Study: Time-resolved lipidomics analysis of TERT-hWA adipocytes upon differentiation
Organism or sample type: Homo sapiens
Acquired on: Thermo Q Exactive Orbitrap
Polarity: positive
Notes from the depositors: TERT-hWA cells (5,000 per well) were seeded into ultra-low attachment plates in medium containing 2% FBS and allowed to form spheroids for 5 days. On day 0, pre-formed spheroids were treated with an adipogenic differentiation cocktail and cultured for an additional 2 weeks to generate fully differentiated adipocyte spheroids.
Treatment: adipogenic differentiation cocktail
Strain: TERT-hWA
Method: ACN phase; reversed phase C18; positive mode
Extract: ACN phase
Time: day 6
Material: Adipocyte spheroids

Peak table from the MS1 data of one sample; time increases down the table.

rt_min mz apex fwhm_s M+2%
7.99 448.4366 4.9e4 29 -
7.99 309.1312 3.0e4 43 -
7.99 392.2656 2.7e4 37 -
8.04 651.8673 5.2e4 316 -
8.04 907.5325 5.0e4 11 -
8.04 716.5237 3.3e4 32 -
8.04 297.1312 3.3e4 24 -
8.04 366.2642 3.1e4 40 -
8.04 830.8086 3.0e4 40 -
8.08 327.3818 2.9e4 21 -
8.08 717.5555 2.9e4 11 -
8.08 330.3005 2.7e4 48 -
8.13 364.3062 2.7e4 29 -
8.13 631.8092 2.6e4 24 -
8.17 537.3563 8.9e4 21 -
8.17 352.1030 3.4e4 163 -
8.17 729.5270 3.0e4 32 -
8.17 265.1429 2.8e4 29 -
8.22 734.4975 1.2e5 19 -
8.22 818.7816 5.5e4 324 -
8.22 352.2481 3.8e4 141 -
8.22 541.4510 3.2e4 123 -
8.22 620.7765 3.1e4 16 -
8.22 281.1363 3.0e4 40 -
8.26 626.8451 7.4e4 327 -
8.26 750.7942 6.5e4 321 -
8.26 393.3394 6.2e4 24 -
8.26 378.3219 2.8e4 21 -
8.26 297.1686 2.6e4 27 -
8.30 496.8270 3.0e4 48 -
8.30 316.1756 2.8e4 35 -
8.35 896.7979 5.9e4 248 -
8.35 445.3353 4.5e4 11 -
8.35 635.8796 3.1e4 24 -
8.35 489.8768 2.8e4 27 -
8.35 283.1756 2.7e4 27 -
8.39 462.1471 5.4e4 160 -
8.39 371.1014 4.1e4 16 -
8.39 844.7944 3.4e4 182 -
8.39 368.8719 2.9e4 19 -
8.39 259.2055 2.5e4 24 -
8.44 497.3611 6.0e4 37 -
8.44 317.1361 3.4e4 27 -
8.44 400.2335 3.2e4 109 -
8.44 330.2280 2.7e4 37 -
8.48 830.5752 9.9e4 16 -
8.48 852.5598 9.7e4 13 -
8.48 475.3789 6.1e4 43 -
8.48 408.9187 3.7e4 281 -
8.48 283.2259 3.4e4 136 -
8.53 576.4664 1.4e5 13 -
8.53 727.5089 6.1e4 27 -
8.53 257.1366 3.6e4 96 -
8.53 497.2585 3.0e4 27 -
8.53 319.2845 2.8e4 45 -
8.53 308.2073 2.6e4 29 -
8.57 724.5074 1.1e5 19 -
8.57 569.3853 8.2e4 16 -
8.57 679.4499 6.2e4 16 -
8.57 696.4756 4.9e4 16 -
8.57 340.2120 3.0e4 19 -
8.61 801.5988 1.0e5 27 -
8.66 820.5084 8.9e4 24 -
8.66 803.5428 4.5e4 88 -
8.66 723.5415 3.8e4 16 -
8.70 326.2541 3.7e4 139 -
8.70 392.2655 3.2e4 64 -
8.70 283.1904 2.9e4 29 -
8.75 726.5052 1.5e5 29 -
8.75 787.6196 1.1e5 11 -
8.75 922.5005 1.0e5 11 -
8.75 874.5578 1.0e5 21 -
8.75 844.4835 5.9e4 11 -
8.75 404.4102 5.0e4 21 -
8.75 404.2648 3.6e4 257 -
8.75 330.2639 3.3e4 40 -
8.75 309.2836 3.3e4 80 -
8.75 292.2122 3.2e4 51 -
8.79 738.5077 7.3e4 13 -
8.79 990.4880 6.9e4 11 -
8.79 777.5394 6.4e4 16 -
8.79 778.5373 6.3e4 40 -
8.79 364.2335 5.9e4 340 -
8.79 662.4763 4.6e4 13 -
8.79 393.2877 3.5e4 64 -
8.79 406.2443 3.3e4 61 -
8.79 344.2070 3.2e4 72 -
8.79 366.2641 3.1e4 21 -
8.84 326.2688 3.3e4 43 -
8.84 296.2072 3.1e4 35 -
8.84 379.2528 3.0e4 16 -
8.84 271.1899 2.7e4 37 -
8.88 904.5922 6.1e4 11 -
8.92 481.4735 6.5e4 19 -
8.92 340.9306 3.8e4 214 -
8.92 557.4458 3.5e4 125 -
8.92 381.1889 2.9e4 43 -
8.97 323.1467 4.2e4 174 -
8.97 327.3817 3.5e4 75 -
8.97 424.8979 3.3e4 35 -
8.97 317.8858 3.3e4 11 -
8.97 828.5520 3.1e4 13 -
8.97 702.5372 3.1e4 24 -
8.97 482.2884 2.9e4 24 -
9.01 552.7889 3.2e4 13 -
9.01 265.1800 2.9e4 56 -
9.01 397.1838 2.7e4 16 -
9.06 399.1783 4.4e4 295 -
9.06 427.8471 3.8e4 27 -
9.06 309.1677 3.3e4 51 -
9.06 385.8734 3.2e4 32 -
9.06 294.1917 3.0e4 32 -
9.10 838.8390 8.6e4 305 -
9.10 694.8330 5.8e4 316 -
9.10 499.2894 5.4e4 11 -
9.10 793.5410 5.3e4 11 -
9.10 802.5362 5.2e4 45 -
9.10 820.7789 3.6e4 35 -
9.10 326.2541 3.1e4 22 -
9.15 777.8130 3.9e4 198 -
9.15 348.3473 3.4e4 59 -
9.15 252.1808 3.0e4 24 -
9.15 281.1652 3.0e4 43 -
9.15 476.9057 3.0e4 54 -
9.15 356.9100 2.9e4 35 -
9.15 421.8891 2.9e4 16 -
9.19 692.5232 1.1e5 27 -
9.19 505.8632 7.1e4 337 -
9.19 764.5192 5.9e4 11 -
9.24 909.5471 1.5e5 13 -
9.24 627.5357 9.2e4 13 -
9.24 738.5083 8.7e4 13 -
9.24 931.5295 8.5e4 11 -
9.24 652.4499 6.9e4 11 -
9.24 691.4856 4.7e4 11 -
9.24 688.5226 3.2e4 62 -
9.28 768.5547 6.1e4 16 -
9.28 794.5709 5.4e4 35 -
9.28 714.5070 3.5e4 14 -
9.33 752.7914 4.3e4 56 -
9.37 719.5711 1.2e5 21 -
9.37 499.9051 6.1e4 303 -
9.37 332.9158 5.0e4 331 -
9.37 310.9131 4.6e4 327 -
9.37 719.8547 4.4e4 224 -
9.37 964.7857 4.3e4 198 -
9.37 514.8760 4.3e4 265 -
9.37 295.1518 4.2e4 268 -
9.37 762.8208 4.1e4 53 -
9.37 339.1418 4.0e4 246 -
9.37 253.2161 3.7e4 209 -
9.37 468.8907 3.7e4 179 -
9.37 489.8766 3.4e4 51 -
9.37 281.1364 3.0e4 46 -
9.37 604.7904 2.9e4 27 -
9.42 788.5443 7.8e4 35 -
9.42 740.5226 3.6e4 21 -
9.42 787.8413 3.0e4 32 -
9.42 538.8002 2.8e4 27 -
9.46 572.4889 1.1e5 16 -
9.46 763.2003 8.8e4 11 -
9.46 565.3877 6.4e4 13 -
9.46 906.8267 5.8e4 270 -
9.46 402.8249 4.1e4 53 -
9.46 283.2259 3.2e4 45 -
9.46 309.2836 3.1e4 21 -
9.46 343.1732 3.1e4 30 -
9.46 834.7654 2.9e4 46 -
9.51 757.4448 1.4e5 11 -
9.51 592.4580 1.3e5 13 -
9.51 738.5237 9.7e4 11 -
9.51 780.5202 8.6e4 11 -
9.51 735.4625 7.0e4 11 -
9.51 297.1853 6.8e4 11 -
9.51 573.8504 6.1e4 335 -
9.51 666.6037 4.6e4 19 -
9.51 664.5286 3.7e4 16 -
9.51 470.8126 3.2e4 67 -
9.51 317.1360 3.1e4 35 -
9.55 640.5881 6.1e4 29 -
9.55 460.3062 3.6e4 29 -
9.55 536.8034 3.4e4 40 -
9.59 269.0745 5.2e4 538 -
9.59 431.2383 3.7e4 64 -
9.59 377.3266 3.4e4 51 -
9.64 546.3436 4.0e4 102 -
9.64 495.8342 3.3e4 46 -
9.64 974.8147 3.1e4 13 -
9.64 406.2443 2.9e4 35 -
9.68 790.5387 6.1e4 13 -
9.68 327.1417 5.4e4 278 -
9.68 766.7790 4.4e4 46 -
9.68 295.1155 3.7e4 153 -
9.68 428.8389 3.3e4 51 -
9.68 440.8697 2.9e4 21 -
9.73 764.5228 1.3e5 13 -
9.73 764.5589 8.5e4 27 -
9.73 770.5685 7.7e4 38 -
9.73 251.1640 3.8e4 375 -
9.73 367.1732 3.2e4 51 -
